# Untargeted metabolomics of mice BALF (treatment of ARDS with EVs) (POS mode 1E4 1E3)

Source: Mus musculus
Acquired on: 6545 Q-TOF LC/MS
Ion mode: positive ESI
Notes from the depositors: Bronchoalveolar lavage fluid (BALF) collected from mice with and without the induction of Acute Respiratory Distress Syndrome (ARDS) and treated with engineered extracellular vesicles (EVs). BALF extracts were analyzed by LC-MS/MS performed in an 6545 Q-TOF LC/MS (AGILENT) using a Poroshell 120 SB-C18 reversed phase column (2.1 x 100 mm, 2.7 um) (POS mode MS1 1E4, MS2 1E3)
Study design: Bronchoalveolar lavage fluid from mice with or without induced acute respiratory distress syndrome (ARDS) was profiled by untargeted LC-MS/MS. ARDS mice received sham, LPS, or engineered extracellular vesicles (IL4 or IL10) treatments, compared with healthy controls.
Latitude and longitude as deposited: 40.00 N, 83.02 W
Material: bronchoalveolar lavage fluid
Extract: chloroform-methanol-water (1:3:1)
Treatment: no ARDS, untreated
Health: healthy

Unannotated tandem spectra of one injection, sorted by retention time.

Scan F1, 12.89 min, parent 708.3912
708.3914 100%; 687.7128 13%; 687.3735 6%; 706.7186 5%; 706.4908 5%
706.6508 4%; 704.1691 4%; 702.7675 4%; 583.5256 4%; 692.8849 4%

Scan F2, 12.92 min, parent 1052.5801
1052.5801 100%; 984.1799 3%; 520.4307 2%; 1048.9827 2%; 1036.8661 2%
1043.5516 1%; 916.7987 1%; 1038.8397 1%; 1005.6397 1%; 858.8512 1%

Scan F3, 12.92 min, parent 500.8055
500.8040 100%; 265.1636 5%; 177.1127 4%; 243.1539 3%; 221.1389 3%
210.1141 3%; 441.2693 2%; 442.2719 2%; 331.2090 2%; 364.2289 2%

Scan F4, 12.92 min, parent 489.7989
489.7973 100%; 199.1254 9%; 221.1319 6%; 338.8773 5%; 265.1634 4%
124.0769 4%; 87.0437 3%; 166.0822 3%; 462.7322 3%; 279.8374 3%

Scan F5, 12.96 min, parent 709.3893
709.3871 100%; 695.0388 7%; 694.6995 6%; 704.5375 4%; 690.2650 4%
707.6922 4%; 557.8245 4%; 687.7037 4%; 688.3763 4%; 95.0274 3%

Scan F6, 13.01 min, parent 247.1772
247.1807 100%; 140.9141 83%; 84.9590 72%; 136.9283 27%; 214.9151 25%
182.8955 16%; 106.0509 16%; 196.9536 15%; 210.9595 12%; 149.0170 12%

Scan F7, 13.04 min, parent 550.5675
550.5712 100%; 315.0303 3%; 433.9173 3%; 525.9159 3%; 360.8792 3%
89.0606 2%; 546.7839 2%; 518.8744 2%; 508.0205 2%; 236.1253 2%

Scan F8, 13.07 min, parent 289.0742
137.0259 100%; 243.0661 95%; 271.0598 50%; 289.0732 48%; 215.0735 45%
84.9589 32%; 171.0483 17%; 238.9200 12%; 173.1307 12%; 270.9095 11%

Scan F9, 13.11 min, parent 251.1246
135.0671 100%; 95.0502 80%; 107.0843 51%; 174.9640 33%; 81.0659 33%
233.0120 30%; 251.1236 30%; 233.0975 20%; 62.9811 19%; 135.0370 18%

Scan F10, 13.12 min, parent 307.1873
307.1861 100%; 289.0740 11%; 177.0883 11%; 195.9814 11%; 275.0809 10%
205.0635 7%; 257.0811 7%; 215.0704 7%; 84.9598 6%; 95.0863 6%

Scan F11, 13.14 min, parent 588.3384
588.3392 100%; 576.7892 4%; 577.8171 4%; 577.0541 3%; 576.8224 3%
572.8325 3%; 294.8277 2%; 576.1017 2%; 60.0819 2%; 581.3180 2%

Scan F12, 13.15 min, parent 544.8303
544.8306 100%; 133.0865 5%; 177.1116 4%; 294.1601 4%; 309.6953 3%
533.7238 3%; 443.4318 3%; 533.2582 2%; 161.1172 2%; 324.7024 2%

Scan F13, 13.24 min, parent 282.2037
250.1768 100%; 282.2015 23%; 264.1249 7%

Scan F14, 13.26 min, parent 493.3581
266.1713 100%; 250.1777 57%

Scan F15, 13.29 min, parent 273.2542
84.9608 100%; 85.0635 58%; 175.1497 55%; 231.9097 54%; 193.1563 52%
200.0626 49%; 208.8789 42%; 95.0878 41%; 51.0034 40%; 242.2098 39%

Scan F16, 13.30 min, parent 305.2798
242.2115 100%; 175.1494 66%; 85.0640 56%; 228.1949 51%; 260.8752 47%
193.1585 43%; 125.0559 36%; 102.0897 35%; 113.0616 33%; 67.0502 31%

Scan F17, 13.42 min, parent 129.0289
129.0293 100%; 97.0040 22%; 100.9503 7%; 109.0234 7%; 84.9587 6%
100.9321 5%; 85.0140 2%; 111.0433 1%

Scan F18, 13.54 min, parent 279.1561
279.1545 100%; 228.9677 49%; 84.9571 41%; 119.0818 39%; 147.0789 35%
214.9438 31%; 149.0201 27%; 242.9353 25%; 246.9542 23%; 234.8579 20%

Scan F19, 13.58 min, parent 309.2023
309.2008 100%; 263.0434 30%; 265.1890 17%; 291.1887 14%; 244.9738 13%
122.0931 13%; 247.0140 11%; 214.9258 11%; 160.8791 11%; 153.0879 10%

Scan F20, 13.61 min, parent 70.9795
71.0491 100%; 70.9794 26%; 71.0926 1%; 71.4734 1%

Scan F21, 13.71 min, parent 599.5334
282.2594 100%; 326.2645 12%; 300.2685 10%; 581.5219 8%; 283.2625 5%
281.2632 4%

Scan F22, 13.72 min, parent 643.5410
282.2599 100%; 370.2739 73%; 607.5171 58%; 326.2675 44%; 274.2724 19%
281.2619 11%; 300.2675 9%; 325.3105 9%; 369.2700 8%; 625.5249 7%

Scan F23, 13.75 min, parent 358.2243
312.2206 100%; 358.2274 45%; 264.1628 21%; 294.1360 8%; 290.9262 8%
310.2056 7%; 114.0198 6%; 80.9480 6%; 314.2050 5%; 120.0811 5%

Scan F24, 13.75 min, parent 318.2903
256.2631 100%; 282.2595 38%; 300.2893 9%; 102.0912 7%; 274.2721 6%
70.0650 5%; 114.0708 4%

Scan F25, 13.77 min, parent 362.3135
362.3176 100%; 256.2629 29%; 344.2975 11%; 300.2814 9%; 282.2569 7%
257.2668 3%; 326.2844 3%; 88.0766 2%; 176.1085 2%; 318.2956 2%

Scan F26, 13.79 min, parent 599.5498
282.2593 100%; 599.5522 52%; 326.2858 38%; 283.2614 5%; 300.2899 5%
256.2656 4%

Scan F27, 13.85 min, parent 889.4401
889.4359 100%; 616.1730 10%; 886.0719 5%; 882.6278 3%; 871.5620 2%
840.6584 2%; 618.1722 2%; 863.2161 1%; 617.1695 1%; 861.8784 1%

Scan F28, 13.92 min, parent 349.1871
317.1544 100%; 299.1543 69%; 239.1258 67%; 270.0966 36%; 114.0718 33%
261.0924 30%; 205.0309 28%; 243.0833 27%; 255.1510 25%; 204.9067 25%

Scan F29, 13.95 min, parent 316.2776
298.2542 100%; 256.2631 86%; 87.0443 80%; 268.2425 26%; 100.0552 22%
114.0740 14%; 148.0770 12%; 297.2553 10%; 208.1704 10%; 230.2455 9%

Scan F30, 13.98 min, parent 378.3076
362.9797 100%; 355.0233 87%; 360.9146 76%; 347.0950 63%; 346.9405 62%
347.2180 57%; 71.0845 42%; 333.1600 37%; 319.0291 35%; 361.2176 34%

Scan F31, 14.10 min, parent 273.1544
161.0290 100%; 273.1543 30%; 115.0238 21%; 57.0679 8%; 231.9525 7%
84.9575 7%; 167.1002 6%; 105.0689 5%; 227.1487 5%; 98.9935 5%

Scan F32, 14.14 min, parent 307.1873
307.1847 100%; 249.1854 76%; 244.9163 22%; 256.9354 18%; 274.9992 17%
113.0922 15%; 201.0926 14%; 148.9763 14%; 133.0078 12%; 163.0728 11%

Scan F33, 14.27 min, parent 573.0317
169.0245 100%; 124.9996 73%; 245.0335 36%; 343.0125 28%; 267.0012 23%
497.0236 17%; 321.0441 12%; 111.0403 11%; 89.0604 10%; 133.0841 10%

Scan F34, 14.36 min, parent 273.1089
160.9769 100%; 209.0869 81%; 133.0985 68%; 226.9486 62%; 107.0816 55%
111.0438 47%; 105.1082 45%; 258.0326 43%; 206.8893 41%; 165.1251 38%

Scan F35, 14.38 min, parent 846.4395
119.0856 100%; 415.2114 67%; 135.0798 24%; 281.1367 14%; 120.0915 8%
416.2143 6%; 129.0546 5%

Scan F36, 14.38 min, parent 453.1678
453.1677 100%; 85.0976 9%; 397.1622 8%; 386.1142 6%; 319.0580 6%
219.0379 5%; 242.2864 5%; 170.1076 5%; 359.2263 5%; 186.2233 4%

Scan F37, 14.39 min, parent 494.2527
80.0494 100%; 119.0841 24%; 135.0801 12%

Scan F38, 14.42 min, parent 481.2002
463.1884 100%; 481.2019 86%; 347.1264 18%; 435.2037 13%; 195.0426 13%
329.1173 13%; 151.0868 11%; 67.0138 9%; 123.0412 7%; 199.0891 7%

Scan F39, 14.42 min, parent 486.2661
119.0848 100%; 441.2042 35%; 103.0742 26%; 348.2058 12%; 74.0935 11%
59.0504 11%; 89.0580 10%; 352.1405 8%; 374.0586 8%; 152.0594 6%

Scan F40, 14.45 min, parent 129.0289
97.0042 100%; 76.9964 31%; 56.9431 28%; 100.9296 21%; 82.9410 21%
79.0120 19%; 57.0711 15%; 84.9598 14%; 55.0017 13%; 68.9824 13%

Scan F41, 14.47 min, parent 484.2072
484.2073 100%; 469.0681 5%; 129.0689 4%; 396.7507 3%; 397.4062 3%
434.6769 2%; 450.9344 2%; 466.0335 2%; 469.5636 2%; 350.1151 2%

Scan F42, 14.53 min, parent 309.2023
309.2041 100%; 83.0472 6%; 277.1752 6%; 277.0251 5%; 276.9383 5%
278.0206 4%; 286.1125 4%; 276.8604 4%; 276.9919 4%; 221.1944 4%

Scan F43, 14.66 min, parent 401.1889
221.1754 100%; 81.0196 40%; 285.1357 29%; 236.1616 24%; 94.0259 16%
401.1893 13%; 192.1367 10%; 369.1970 9%; 151.0981 9%; 178.1188 7%

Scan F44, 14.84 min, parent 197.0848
197.0849 100%; 97.0322 32%; 117.0277 16%; 150.9504 8%; 54.9823 8%
164.9242 7%; 95.0876 6%; 121.0288 5%; 107.0162 5%; 179.1039 4%

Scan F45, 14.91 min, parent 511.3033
511.3062 100%; 493.2921 56%; 339.2896 23%; 475.2791 20%; 340.2440 5%
479.0927 4%; 465.1028 4%; 322.1996 4%; 465.9956 3%; 475.9353 3%

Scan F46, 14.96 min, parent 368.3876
368.3877 100%; 319.0355 13%; 320.0328 7%; 309.8438 3%; 321.9291 3%
306.9570 3%; 350.1168 2%; 311.1774 2%; 90.9741 1%; 266.8868 1%

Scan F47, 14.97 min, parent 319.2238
319.2237 100%; 256.9950 19%; 91.0525 14%; 227.2570 8%; 287.0029 7%
226.2527 7%; 92.9497 6%; 259.1657 5%; 76.9787 5%; 196.9747 5%

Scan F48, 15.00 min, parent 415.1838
351.1292 100%; 119.0851 42%; 357.1461 16%; 369.3857 15%; 133.0627 14%
378.9686 13%; 325.1393 12%; 278.8960 9%; 358.6967 9%; 129.0872 8%

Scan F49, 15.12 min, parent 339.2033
131.0188 100%; 135.1154 8%; 259.1494 8%; 95.0857 8%; 277.1623 6%
121.1053 5%; 307.1552 4%; 71.0835 4%

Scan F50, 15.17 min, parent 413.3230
413.3232 100%; 301.1399 23%; 189.0146 6%; 368.3846 3%; 107.0835 3%
88.1095 2%; 90.0365 2%; 226.9757 2%; 317.1350 2%; 332.9517 2%

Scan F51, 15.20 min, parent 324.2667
324.2710 100%; 307.2464 47%; 308.2520 3%; 112.0527 3%; 293.1036 2%
289.2107 2%; 57.0716 2%

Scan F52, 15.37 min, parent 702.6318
332.3307 100%; 333.3350 91%; 334.3382 15%

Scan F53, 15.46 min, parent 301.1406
232.9500 100%; 82.9463 79%; 157.0982 65%; 135.1186 61%; 211.0992 60%
235.9748 48%; 189.0137 32%; 240.8760 30%; 177.1274 24%; 167.0677 21%

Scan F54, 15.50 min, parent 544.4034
544.4016 100%; 526.9454 5%; 534.3194 4%; 270.1405 3%; 133.0834 3%
290.1733 3%; 537.9867 3%; 190.1237 3%; 527.3739 2%; 265.1638 2%

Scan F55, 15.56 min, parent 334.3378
334.3365 100%; 283.1593 3%; 85.0625 2%; 183.2121 2%; 191.0263 2%
270.1495 1%; 68.9058 1%

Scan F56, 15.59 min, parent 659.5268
659.5268 100%; 498.3847 18%; 653.0873 8%; 497.3851 7%; 649.8926 6%
657.2713 6%; 654.3957 5%; 348.2095 3%; 243.1171 3%; 220.1570 3%

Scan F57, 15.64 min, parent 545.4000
545.3987 100%; 190.1228 5%; 527.9978 4%; 529.9741 4%; 257.0639 3%
87.0435 3%; 301.6902 3%; 513.3640 3%; 383.2530 2%; 468.8006 2%

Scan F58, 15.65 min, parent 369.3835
369.3859 100%; 320.0371 4%; 352.2789 3%; 323.2308 2%; 351.9090 1%
151.1774 1%; 337.0849 1%; 337.2572 1%

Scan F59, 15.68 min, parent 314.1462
314.1468 100%; 91.0543 23%; 206.0887 22%; 150.0241 11%; 149.0226 11%
92.0575 10%; 205.0848 9%; 239.0573 2%; 261.2072 1%; 267.2981 1%

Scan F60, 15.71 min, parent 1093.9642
1093.9600 100%; 453.4771 54%; 1090.4047 6%; 1092.4160 5%; 1062.9078 3%
454.4825 3%

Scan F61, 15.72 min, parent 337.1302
337.1304 100%; 321.9040 1%; 306.0298 1%

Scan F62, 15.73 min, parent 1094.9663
1094.9663 100%; 454.4807 19%; 453.4735 11%; 1077.3218 3%; 1028.1261 1%
454.4391 1%; 852.3462 1%; 455.2088 1%

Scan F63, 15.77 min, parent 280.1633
280.1614 100%; 206.0890 34%; 149.0233 17%; 150.0262 15%; 205.0858 13%
167.0368 2%

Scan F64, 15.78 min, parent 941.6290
941.6251 100%; 663.4773 55%; 664.4852 5%; 935.0126 3%

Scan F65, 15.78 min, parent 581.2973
581.2964 100%; 302.1440 25%; 301.1395 24%; 303.1469 13%; 578.3421 5%
89.0596 3%; 567.7262 3%; 148.9791 2%; 549.8568 2%; 69.0711 2%

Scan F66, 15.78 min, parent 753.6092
753.6083 100%; 301.1401 15%; 475.4611 4%; 732.5461 4%; 747.4580 2%
379.2232 1%; 747.7787 1%

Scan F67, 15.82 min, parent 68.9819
69.0336 100%; 69.0701 75%; 68.9825 42%; 68.9965 31%; 69.3607 2%

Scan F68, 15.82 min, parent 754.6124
754.6119 100%; 301.1410 17%; 302.1401 14%; 476.4557 5%; 475.4553 3%
353.2216 3%; 147.1000 3%; 245.0718 2%; 744.3820 2%; 744.8898 2%

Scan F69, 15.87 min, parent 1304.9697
1304.9667 100%; 664.4818 27%; 663.4749 20%; 1290.5817 8%; 1301.8773 4%
1281.7651 4%; 1303.4261 3%; 665.4802 2%; 664.6603 2%; 665.2155 1%

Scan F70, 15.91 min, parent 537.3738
537.3740 100%; 533.9142 4%; 532.9207 4%; 338.3414 3%; 457.2797 3%
305.1729 2%; 465.2891 2%; 505.1508 2%; 519.2321 1%; 491.4250 1%

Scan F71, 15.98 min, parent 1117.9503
1117.9503 100%; 664.4791 10%; 665.4864 9%; 663.4855 6%; 1109.6865 4%
665.4306 2%; 222.0200 2%; 676.3489 1%; 1108.6711 1%; 1116.0259 1%

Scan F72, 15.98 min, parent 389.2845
389.2839 100%; 372.3204 4%; 373.0296 3%; 353.3425 3%; 341.8614 2%
333.2936 2%; 357.1544 2%; 356.9105 2%; 293.2354 1%; 371.2937 1%

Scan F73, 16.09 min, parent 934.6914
934.6910 100%; 663.4807 40%; 294.2028 2%; 664.4830 2%

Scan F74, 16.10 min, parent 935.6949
935.6924 100%; 664.4786 30%; 663.4754 12%; 665.4796 3%; 294.2004 1%

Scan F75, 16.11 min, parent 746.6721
746.6713 100%; 294.2023 13%; 475.4612 13%; 740.4611 1%; 388.8047 1%
359.2114 1%; 697.9249 1%; 631.5049 1%

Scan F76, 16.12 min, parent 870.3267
870.3271 100%; 599.1131 22%; 294.2031 19%; 138.0724 2%; 600.1094 1%

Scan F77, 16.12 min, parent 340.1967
158.0284 100%; 57.0707 26%; 322.1879 23%; 254.2086 21%; 255.2149 10%
95.0818 10%; 97.0976 8%; 294.1965 8%; 250.1999 7%; 268.2069 6%

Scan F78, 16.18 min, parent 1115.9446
1115.9449 100%; 663.4791 27%; 1087.0674 1%

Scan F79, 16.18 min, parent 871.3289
871.3290 100%; 599.1143 14%; 600.1187 12%; 191.1287 7%; 841.1349 3%
294.2009 3%; 765.1476 2%; 295.2002 2%; 479.2649 2%; 521.2432 2%

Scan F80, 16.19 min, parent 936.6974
936.6967 100%; 665.4856 28%; 664.4778 11%; 892.9675 5%; 927.6163 5%
663.4783 2%

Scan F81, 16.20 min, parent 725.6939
725.6924 100%; 454.4788 33%; 453.4743 11%; 720.7859 6%; 320.6631 5%
127.1146 2%; 393.9582 2%; 717.4744 2%; 214.2554 1%; 711.2761 1%

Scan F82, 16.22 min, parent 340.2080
183.0691 100%; 238.1441 55%; 284.2853 41%; 294.1896 40%; 100.0632 27%
184.0686 20%; 307.9962 13%; 291.0075 12%

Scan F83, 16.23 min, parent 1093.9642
1093.9622 100%; 453.4769 40%

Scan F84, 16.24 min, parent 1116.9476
1116.9479 100%; 663.4778 11%; 664.4802 10%; 475.4586 2%

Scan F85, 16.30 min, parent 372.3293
372.3285 100%; 340.2256 16%; 269.2655 8%; 340.7264 5%; 356.2383 4%
356.7376 4%; 340.1937 4%; 268.2637 3%; 363.2909 2%; 75.0260 2%

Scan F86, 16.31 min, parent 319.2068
272.9049 100%; 136.9540 38%; 301.9581 23%; 255.1252 20%; 149.1322 17%
287.0163 15%; 287.1683 14%

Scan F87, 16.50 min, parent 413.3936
413.3922 100%; 381.2184 5%; 381.9834 3%; 395.4005 2%; 382.2181 1%
397.2292 1%; 85.0987 1%; 364.9862 1%; 349.1866 1%; 397.0085 1%

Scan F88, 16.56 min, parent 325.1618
325.1620 100%; 209.1052 29%; 84.9588 26%; 207.1292 20%; 260.9698 18%
85.0650 18%; 81.0692 18%; 293.1765 14%; 151.0365 7%; 237.1095 7%

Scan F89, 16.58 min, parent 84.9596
84.9583 100%; 55.9784 22%

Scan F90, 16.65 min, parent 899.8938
447.4271 100%; 475.4576 79%; 476.4583 11%; 453.4801 8%; 448.4293 4%

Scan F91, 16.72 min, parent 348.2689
332.2365 100%; 332.7373 36%; 333.2386 13%; 57.0690 10%

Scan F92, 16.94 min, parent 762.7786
762.7797 100%; 425.4437 71%; 760.0971 5%; 756.4846 5%; 746.5226 4%
650.3168 4%; 426.4441 4%; 220.0796 4%; 752.6866 3%; 747.2130 3%

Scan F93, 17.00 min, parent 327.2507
327.2497 100%; 259.0041 13%; 93.0670 9%; 101.0728 7%; 95.0815 6%
181.0064 5%; 295.2247 4%; 263.2652 4%; 300.2877 4%; 267.9714 4%

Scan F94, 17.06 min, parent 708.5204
708.5233 100%; 371.1553 6%; 660.8271 4%; 688.8177 3%; 704.4379 3%
690.3910 3%; 663.4545 3%; 340.3521 3%; 87.0449 2%; 60.0568 2%

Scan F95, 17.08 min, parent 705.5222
705.5227 100%; 184.0703 8%; 700.6251 4%; 673.0165 4%; 186.0783 2%
562.3629 2%; 497.3814 2%; 451.2880 1%; 503.2455 1%; 71.0730 1%

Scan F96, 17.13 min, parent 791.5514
507.2699 100%; 453.4767 24%; 454.4816 12%; 508.2766 5%

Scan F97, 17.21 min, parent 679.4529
184.0724 100%; 185.0755 21%; 607.3821 11%; 587.6115 10%; 133.0859 9%
61.0802 7%; 139.1434 7%; 90.9760 7%; 278.9498 7%; 86.0975 6%

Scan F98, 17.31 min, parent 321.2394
321.2405 100%; 275.1086 41%; 201.1662 37%; 221.1548 35%; 167.0871 31%
205.0197 31%; 99.0823 28%; 289.1304 24%; 152.9748 12%; 309.3752 11%

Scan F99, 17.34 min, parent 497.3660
184.0731 100%; 185.0762 30%; 57.0698 27%; 127.1108 7%

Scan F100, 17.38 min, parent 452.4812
452.4829 100%; 133.0838 2%; 239.1504 2%; 158.1899 2%; 436.2483 2%
388.8744 2%; 428.7285 1%; 436.1985 1%; 417.8183 1%; 420.3301 1%
